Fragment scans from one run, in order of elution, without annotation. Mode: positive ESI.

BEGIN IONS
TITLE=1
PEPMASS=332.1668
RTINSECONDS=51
91.056 5
105.033 14
106.039 7
149.022 8
149.059 100
150.027 5
150.062 14
171.110 8
188.042 7
189.120 6
193.089 6
197.917 6
205.083 4
205.992 6
212.068 6
227.931 6
295.189 5
329.176 6
END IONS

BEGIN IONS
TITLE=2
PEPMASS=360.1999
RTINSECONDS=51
105.033 21
106.033 5
163.075 100
164.077 17
170.990 8
END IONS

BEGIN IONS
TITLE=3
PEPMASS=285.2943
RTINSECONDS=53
103.074 52
107.083 37
111.116 62
115.072 37
117.091 100
118.094 38
121.100 45
123.113 94
125.098 88
126.100 54
127.073 40
135.119 63
139.110 66
151.153 72
153.129 40
159.136 80
167.142 42
179.187 37
181.157 62
187.172 55
201.187 92
234.238 43
END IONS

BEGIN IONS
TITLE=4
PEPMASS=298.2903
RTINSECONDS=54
95.084 9
102.064 5
103.077 4
104.079 5
107.089 4
109.101 6
145.122 10
151.987 4
154.134 4
179.187 5
188.181 4
221.225 6
232.940 4
237.218 5
239.150 4
239.238 16
240.233 7
257.246 100
258.247 14
275.257 24
276.257 9
296.299 4
END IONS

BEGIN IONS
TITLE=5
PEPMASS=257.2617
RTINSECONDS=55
95.081 27
97.102 27
101.061 35
103.075 100
109.099 27
115.076 30
117.091 71
123.115 27
125.095 74
130.092 36
131.108 56
135.117 48
140.117 32
141.132 27
145.120 44
159.137 43
195.914 30
213.925 39
219.197 39
239.144 48
241.036 31
255.122 31
END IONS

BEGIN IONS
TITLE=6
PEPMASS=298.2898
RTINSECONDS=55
95.087 7
97.065 6
132.111 5
161.100 7
164.150 7
173.152 6
191.996 6
215.198 5
221.220 6
229.958 6
239.241 11
240.234 9
241.239 6
256.907 6
257.247 100
258.059 6
258.252 15
259.255 6
259.988 6
275.256 38
276.262 10
285.161 6
END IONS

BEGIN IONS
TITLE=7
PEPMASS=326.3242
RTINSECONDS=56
95.085 7
97.102 7
109.104 7
111.118 6
112.122 9
116.059 6
137.133 6
165.091 7
173.152 7
177.160 8
195.172 9
201.186 9
207.206 6
212.004 6
247.251 6
249.264 7
267.265 14
284.271 6
285.277 100
286.280 22
287.285 6
303.289 45
END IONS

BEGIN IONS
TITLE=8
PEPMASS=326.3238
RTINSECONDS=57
95.086 5
97.102 5
109.102 6
111.118 4
117.090 4
131.105 4
201.185 3
265.252 4
267.264 18
285.278 100
286.281 17
303.288 18
304.292 4
END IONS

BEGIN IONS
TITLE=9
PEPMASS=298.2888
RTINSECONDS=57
90.064 4
103.074 8
105.036 4
109.102 6
110.108 4
115.069 4
128.151 4
135.117 5
139.109 4
141.091 4
152.058 6
201.186 8
211.241 4
221.221 5
239.236 14
251.985 4
257.247 100
258.252 26
259.250 4
275.257 22
276.261 9
279.229 4
END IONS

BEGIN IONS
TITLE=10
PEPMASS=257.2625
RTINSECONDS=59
103.075 100
107.087 30
111.117 26
117.088 54
121.101 45
125.098 33
136.115 29
139.063 27
139.113 63
143.107 30
145.120 43
149.148 30
153.127 26
159.136 45
163.078 27
163.149 51
167.147 30
173.157 45
181.170 27
219.211 62
237.218 50
238.227 35
END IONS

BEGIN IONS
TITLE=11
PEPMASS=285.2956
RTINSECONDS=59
103.075 34
110.108 36
116.076 33
121.100 45
135.117 54
137.133 31
138.054 33
149.131 34
157.123 40
167.137 34
169.077 33
173.160 46
181.155 34
182.159 31
187.168 33
200.212 34
201.180 31
209.191 49
215.198 55
243.229 42
247.237 100
283.156 36
END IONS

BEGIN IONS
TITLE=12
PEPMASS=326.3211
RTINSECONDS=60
101.056 3
109.103 10
110.104 3
123.119 3
132.990 3
137.130 4
146.096 4
167.139 4
183.102 3
187.165 4
188.173 3
205.085 3
209.186 3
215.196 4
217.183 4
267.268 12
280.863 3
285.278 100
286.281 19
287.050 4
303.292 9
304.292 9
END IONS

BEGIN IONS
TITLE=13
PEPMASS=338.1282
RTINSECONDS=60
116.997 73
165.130 77
201.923 73
207.092 73
242.996 73
244.959 85
250.979 73
258.301 88
263.081 73
278.927 100
279.053 73
END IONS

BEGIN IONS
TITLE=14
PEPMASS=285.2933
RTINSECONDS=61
95.084 65
103.075 53
107.085 65
111.080 34
117.089 34
121.100 51
123.123 37
131.108 60
135.113 100
136.117 35
139.114 99
149.135 68
153.130 37
163.150 63
167.147 38
173.152 43
187.167 71
195.175 56
201.186 46
223.201 49
242.222 35
265.256 65
END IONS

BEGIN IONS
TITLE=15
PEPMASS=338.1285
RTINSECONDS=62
133.087 74
153.087 74
209.928 74
233.077 78
239.959 70
275.257 100
294.980 74
298.061 70
317.309 78
END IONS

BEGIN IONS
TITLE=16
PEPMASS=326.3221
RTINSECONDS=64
95.085 6
109.101 4
111.117 3
123.114 5
131.107 4
137.133 4
177.158 6
229.220 5
249.254 4
265.253 3
267.267 15
268.270 6
285.279 100
286.282 26
287.284 6
303.290 30
304.294 5
END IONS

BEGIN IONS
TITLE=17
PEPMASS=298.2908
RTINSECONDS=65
95.090 6
102.988 6
103.073 10
105.087 5
109.102 11
111.116 7
145.131 6
151.147 6
153.129 11
159.143 5
173.154 7
187.173 5
201.187 7
201.994 6
237.227 9
239.235 12
240.245 9
250.945 6
257.247 100
258.252 28
261.082 5
275.257 38
END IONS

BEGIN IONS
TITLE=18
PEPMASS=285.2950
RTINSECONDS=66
95.085 52
101.058 43
103.076 100
109.099 69
111.080 49
115.074 47
117.091 59
121.101 46
125.133 45
135.113 49
139.114 72
159.139 48
173.150 90
181.160 45
191.175 47
201.184 57
215.198 58
216.203 48
223.204 52
229.218 43
243.233 45
265.248 52
END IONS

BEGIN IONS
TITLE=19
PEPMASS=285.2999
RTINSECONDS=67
89.060 31
91.054 37
103.074 46
104.075 35
109.100 40
116.962 30
117.091 49
121.100 34
125.097 41
125.135 57
139.113 55
145.118 40
153.129 33
173.154 50
181.159 41
187.168 64
195.176 39
201.187 52
229.221 42
243.230 47
247.244 100
283.152 32
END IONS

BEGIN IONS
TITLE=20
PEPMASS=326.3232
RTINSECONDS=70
95.086 5
103.076 3
109.100 3
117.090 4
123.119 3
137.134 3
149.131 3
215.199 4
265.256 6
267.267 18
285.279 100
286.283 26
287.283 4
303.289 21
304.296 8
END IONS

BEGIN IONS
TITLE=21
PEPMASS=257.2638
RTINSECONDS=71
90.062 31
95.083 48
103.076 100
109.100 55
111.084 37
111.117 52
117.090 64
125.097 51
139.109 53
143.987 31
145.125 36
149.130 42
151.145 44
159.135 31
163.074 52
163.159 37
173.155 49
197.090 38
199.165 31
213.919 48
219.215 33
223.112 36
END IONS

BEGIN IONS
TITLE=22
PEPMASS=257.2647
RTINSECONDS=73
95.083 20
97.103 43
101.060 43
103.075 100
109.103 25
111.079 21
112.082 20
117.090 58
125.096 37
125.135 21
127.109 31
139.111 56
139.149 23
145.122 21
153.127 33
159.136 37
167.150 22
177.163 55
181.156 28
187.169 29
219.213 26
233.215 35
END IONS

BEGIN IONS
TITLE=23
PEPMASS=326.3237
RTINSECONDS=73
100.121 5
101.062 5
103.075 10
109.102 7
123.112 4
135.117 7
139.112 5
139.142 5
155.177 4
179.059 4
180.045 5
187.170 4
210.193 5
216.003 4
228.973 4
267.267 14
268.272 10
285.279 100
285.994 7
286.283 22
303.288 21
304.296 6
END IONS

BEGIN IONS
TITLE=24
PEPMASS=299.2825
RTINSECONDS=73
96.094 5
103.076 9
109.100 6
111.080 7
111.116 9
117.091 4
123.110 4
135.115 5
137.131 5
139.114 5
151.150 4
155.110 5
159.138 5
165.164 4
175.088 5
221.227 5
239.236 11
240.239 13
257.247 100
258.249 37
275.257 25
276.261 9
END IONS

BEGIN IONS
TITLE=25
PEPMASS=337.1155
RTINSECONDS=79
163.959 43
185.055 33
275.088 36
335.128 100
335.183 36
END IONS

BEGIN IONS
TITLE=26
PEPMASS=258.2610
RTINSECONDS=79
91.054 52
97.100 60
103.060 60
103.074 92
104.082 52
109.098 47
111.083 57
117.090 85
132.081 50
135.099 57
139.110 57
145.121 100
159.137 52
163.071 57
201.183 60
205.178 47
222.195 47
227.052 65
237.217 52
239.232 52
240.234 55
256.098 52
END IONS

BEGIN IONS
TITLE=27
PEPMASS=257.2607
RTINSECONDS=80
97.064 36
103.074 100
111.118 28
117.091 42
118.094 22
121.101 43
125.096 22
131.103 24
135.101 25
135.119 38
143.108 24
145.122 36
153.124 22
157.123 22
159.139 22
165.094 23
173.157 40
177.159 39
201.192 38
237.224 46
239.233 23
246.055 25
END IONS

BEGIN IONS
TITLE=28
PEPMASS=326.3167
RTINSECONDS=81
109.099 4
111.080 4
111.123 4
125.129 4
135.943 5
137.134 5
141.164 4
155.186 4
187.174 4
201.184 4
209.079 4
249.259 6
265.252 9
266.247 4
267.269 11
268.268 8
283.265 4
284.788 5
285.279 100
286.284 20
303.290 9
304.296 6
END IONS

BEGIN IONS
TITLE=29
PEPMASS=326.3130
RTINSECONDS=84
95.081 3
101.064 3
111.078 3
111.117 7
117.090 3
125.096 4
135.113 5
149.137 3
151.150 3
173.154 4
249.253 5
265.254 6
267.266 18
268.275 5
283.260 4
285.278 100
286.279 27
287.285 5
303.291 18
304.292 7
305.295 5
317.300 5
END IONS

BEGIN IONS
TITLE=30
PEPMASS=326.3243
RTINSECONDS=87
89.056 3
95.081 3
97.100 4
103.077 4
109.101 7
111.116 5
112.120 5
127.145 3
165.168 4
173.153 5
179.184 4
180.090 4
181.158 4
199.170 3
201.185 3
243.229 4
249.257 8
267.267 12
268.271 6
285.277 100
286.280 17
303.290 21
END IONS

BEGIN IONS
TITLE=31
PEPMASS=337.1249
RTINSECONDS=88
170.019 47
177.091 36
249.976 33
287.073 31
331.222 67
335.122 100
335.176 31
END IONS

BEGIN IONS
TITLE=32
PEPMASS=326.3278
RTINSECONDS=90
103.075 6
109.100 9
111.115 7
121.103 4
126.103 4
131.102 4
140.120 4
149.133 5
154.127 4
159.092 4
193.050 4
201.181 4
230.211 4
237.876 4
247.241 10
249.256 11
265.256 6
267.269 13
285.278 100
286.280 30
303.289 29
304.294 5
END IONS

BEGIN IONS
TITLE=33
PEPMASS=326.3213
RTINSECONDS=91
107.088 4
109.102 6
121.098 3
125.095 5
151.145 3
205.194 3
206.189 3
209.220 3
210.193 4
214.184 3
229.213 6
233.211 4
267.265 8
268.270 6
285.278 100
286.281 12
287.285 4
303.289 22
304.288 5
321.088 3
END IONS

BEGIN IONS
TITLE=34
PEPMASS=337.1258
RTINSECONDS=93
139.046 12
163.112 12
167.023 14
193.152 13
231.018 12
234.034 12
314.073 12
319.171 13
335.125 100
335.184 14
END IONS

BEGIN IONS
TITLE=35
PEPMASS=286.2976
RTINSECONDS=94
93.066 27
101.058 29
103.076 100
109.101 34
117.085 56
121.102 44
129.126 28
131.108 49
135.116 43
143.103 30
151.147 29
159.139 47
163.147 37
173.154 38
181.168 29
185.155 29
187.170 74
201.185 41
215.186 28
229.234 30
247.233 36
266.255 28
END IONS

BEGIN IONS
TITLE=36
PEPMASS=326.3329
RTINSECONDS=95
109.100 5
122.999 3
123.114 5
131.103 3
137.126 5
216.205 4
229.217 5
267.272 8
285.279 100
286.281 16
286.337 4
303.291 12
304.295 3
END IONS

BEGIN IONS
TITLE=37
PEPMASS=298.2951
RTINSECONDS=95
97.099 5
103.073 9
109.102 5
111.082 6
117.091 6
127.143 5
150.132 5
161.145 5
165.169 6
167.141 5
187.167 10
191.165 5
221.227 5
233.226 6
239.238 18
255.021 7
257.247 100
258.252 23
263.088 5
265.927 5
275.257 23
276.266 7
END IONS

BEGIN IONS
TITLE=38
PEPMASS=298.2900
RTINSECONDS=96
95.089 6
99.117 7
109.102 5
117.090 9
127.147 5
149.135 6
155.180 9
169.124 5
177.082 5
203.931 5
205.191 5
219.209 5
239.235 22
240.237 7
257.155 5
257.247 100
258.250 12
258.324 7
259.251 6
261.233 6
275.259 21
276.262 7
END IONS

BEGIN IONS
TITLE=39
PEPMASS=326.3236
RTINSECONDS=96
95.089 3
103.075 5
109.103 4
111.118 6
121.086 3
123.119 8
130.967 3
137.135 3
139.110 5
150.132 4
150.991 3
159.138 4
167.141 3
191.105 3
205.202 3
266.260 5
267.268 15
268.269 5
285.278 100
286.281 29
303.284 20
304.293 5
END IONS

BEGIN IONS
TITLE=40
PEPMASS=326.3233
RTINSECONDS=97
89.061 5
97.065 5
97.102 10
108.986 5
109.100 8
117.098 6
121.066 6
123.117 7
131.110 6
137.134 7
171.099 7
178.164 6
195.176 6
197.227 6
249.257 6
265.250 6
267.265 18
268.267 9
285.279 100
286.284 26
287.286 7
303.288 35
END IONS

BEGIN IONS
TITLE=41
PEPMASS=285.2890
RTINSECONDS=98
95.083 49
103.075 100
107.087 33
115.052 43
135.117 36
140.148 33
150.996 36
154.972 39
160.143 34
163.150 34
164.913 33
171.097 39
173.157 59
187.169 36
191.180 41
201.189 41
203.188 41
219.194 36
224.144 38
229.222 34
247.246 75
268.259 38
END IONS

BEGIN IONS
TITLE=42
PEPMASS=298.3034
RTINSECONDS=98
103.074 10
107.087 7
109.101 5
110.062 5
115.095 5
117.095 6
131.083 6
187.168 5
195.211 5
196.179 6
198.099 6
201.194 5
211.114 5
235.213 6
239.237 16
240.240 8
244.956 5
257.246 100
258.248 15
275.258 16
276.261 6
296.091 5
END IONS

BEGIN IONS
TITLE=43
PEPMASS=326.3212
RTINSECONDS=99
97.106 4
103.074 5
109.102 7
123.115 7
125.096 5
126.105 5
154.164 5
171.141 5
179.179 7
195.175 5
201.181 5
209.191 9
233.210 4
237.223 6
247.220 5
247.247 4
267.267 28
268.268 7
285.279 100
286.282 22
303.290 18
304.291 7
END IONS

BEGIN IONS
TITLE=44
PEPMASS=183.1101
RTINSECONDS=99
97.970 100
113.959 57
115.984 54
119.081 59
121.068 54
122.052 51
123.079 89
133.953 65
133.978 62
137.099 68
140.953 57
141.960 97
143.954 43
149.060 65
155.073 84
156.971 51
159.973 35
163.941 54
165.086 57
167.064 59
181.081 86
END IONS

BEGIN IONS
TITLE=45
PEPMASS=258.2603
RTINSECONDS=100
97.065 31
101.064 24
103.074 100
107.086 34
113.059 25
113.128 26
115.074 46
117.093 52
131.106 25
138.141 27
139.115 36
139.156 23
149.134 62
157.160 24
163.144 35
173.151 35
195.175 38
198.119 24
219.205 91
223.100 24
239.134 34
256.241 27
END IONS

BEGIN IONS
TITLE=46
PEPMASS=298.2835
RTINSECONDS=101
91.054 4
101.062 4
103.073 8
109.102 5
111.116 5
123.116 7
131.105 4
132.109 4
136.893 4
137.134 7
139.147 5
141.165 7
155.103 5
159.974 4
222.228 6
239.234 11
240.247 4
257.248 100
258.250 18
275.257 15
276.262 15
281.066 5
END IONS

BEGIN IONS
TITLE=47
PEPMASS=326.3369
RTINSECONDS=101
97.101 5
105.077 3
109.101 7
115.054 3
117.087 3
128.091 3
145.062 3
149.134 4
155.187 4
165.164 3
174.156 3
205.199 3
265.246 4
267.266 18
268.275 7
285.277 100
286.281 30
287.290 4
303.288 16
304.295 5
END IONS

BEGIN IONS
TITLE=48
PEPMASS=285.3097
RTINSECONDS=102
97.102 71
103.074 56
104.074 35
107.085 37
109.098 37
135.118 65
139.119 34
140.113 37
149.135 63
153.130 95
154.129 37
167.141 100
173.154 73
182.172 44
187.166 84
201.184 71
233.065 39
243.230 65
247.242 90
265.254 39
266.251 61
283.143 35
END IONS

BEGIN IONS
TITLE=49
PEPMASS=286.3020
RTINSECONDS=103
95.087 45
103.076 66
109.102 74
111.119 53
113.059 45
117.094 83
135.116 83
139.109 72
149.130 74
153.127 49
154.131 68
157.120 62
163.145 77
173.155 51
177.167 53
188.171 72
199.169 49
201.185 100
205.175 60
205.202 94
219.195 51
247.238 85
END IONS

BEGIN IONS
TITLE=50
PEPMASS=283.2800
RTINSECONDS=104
97.102 80
103.074 50
107.083 67
115.077 72
127.091 48
129.091 48
139.114 80
143.105 44
153.127 78
159.139 96
163.153 44
171.101 48
173.156 100
187.170 98
191.175 44
201.182 63
219.219 52
229.216 69
243.233 44
247.241 85
248.247 52
265.254 65
END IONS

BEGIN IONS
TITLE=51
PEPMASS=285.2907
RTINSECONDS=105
103.076 100
111.116 45
117.091 55
121.101 49
123.113 44
125.095 83
129.090 40
135.087 30
135.115 78
139.113 52
149.136 40
151.145 44
153.127 62
167.140 55
187.173 35
191.179 38
201.180 48
205.199 52
215.198 69
219.194 41
241.981 32
247.243 83
END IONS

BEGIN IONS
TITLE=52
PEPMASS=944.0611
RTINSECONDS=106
339.826 70
365.136 74
480.001 85
513.037 70
659.046 100
853.502 93
873.082 74
941.457 56
END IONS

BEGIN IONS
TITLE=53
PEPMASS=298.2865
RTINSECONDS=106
95.089 7
97.065 6
101.065 6
103.075 7
109.098 11
113.946 6
121.101 7
123.119 10
138.136 6
139.110 9
143.110 6
145.120 6
174.161 7
201.181 7
211.244 6
237.110 6
237.216 7
239.236 28
257.248 100
258.253 8
275.258 21
276.261 9
END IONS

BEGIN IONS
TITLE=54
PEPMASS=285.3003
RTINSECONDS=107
97.065 26
103.076 28
109.098 28
121.104 34
123.117 26
135.117 27
136.122 27
145.120 30
153.134 39
174.153 28
187.169 30
190.959 31
192.178 30
195.172 28
201.188 100
215.204 30
223.100 30
229.209 41
243.235 27
257.254 35
265.245 39
283.150 53
END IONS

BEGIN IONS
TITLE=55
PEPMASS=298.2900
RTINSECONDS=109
103.073 6
109.104 6
115.074 6
117.090 14
121.103 6
123.114 9
129.128 6
131.101 6
151.151 7
157.048 6
159.138 6
163.147 7
164.153 5
183.132 6
201.189 5
221.232 7
239.238 22
257.247 100
258.251 22
260.254 5
275.258 27
276.268 7
END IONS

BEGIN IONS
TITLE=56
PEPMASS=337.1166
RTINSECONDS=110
91.056 44
143.070 42
181.082 40
182.100 42
200.111 38
235.045 37
249.222 40
321.106 37
335.126 100
END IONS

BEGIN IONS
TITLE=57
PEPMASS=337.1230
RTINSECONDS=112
137.135 20
275.976 22
314.006 25
334.212 24
335.126 100
END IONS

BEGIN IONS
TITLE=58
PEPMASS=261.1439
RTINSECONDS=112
132.075 46
144.080 54
163.148 49
170.118 46
178.121 49
186.953 61
188.070 100
192.976 54
201.900 46
205.085 46
207.060 49
216.097 49
217.054 59
221.005 56
223.059 71
223.094 49
224.990 49
227.091 54
235.966 59
241.008 49
259.123 44
259.256 39
END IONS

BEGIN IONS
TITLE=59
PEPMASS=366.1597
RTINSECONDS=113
119.042 100
138.995 81
256.050 81
END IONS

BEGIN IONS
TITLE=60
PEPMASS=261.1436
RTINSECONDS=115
99.046 46
109.065 46
118.066 100
126.091 43
130.090 52
136.120 46
139.074 52
151.069 41
167.072 50
187.004 48
189.082 50
205.090 61
207.103 46
218.206 43
220.069 48
226.148 41
227.040 43
243.136 48
247.061 54
END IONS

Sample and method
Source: Homo sapiens
Acquired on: maXis
This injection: material: skin swab
Project: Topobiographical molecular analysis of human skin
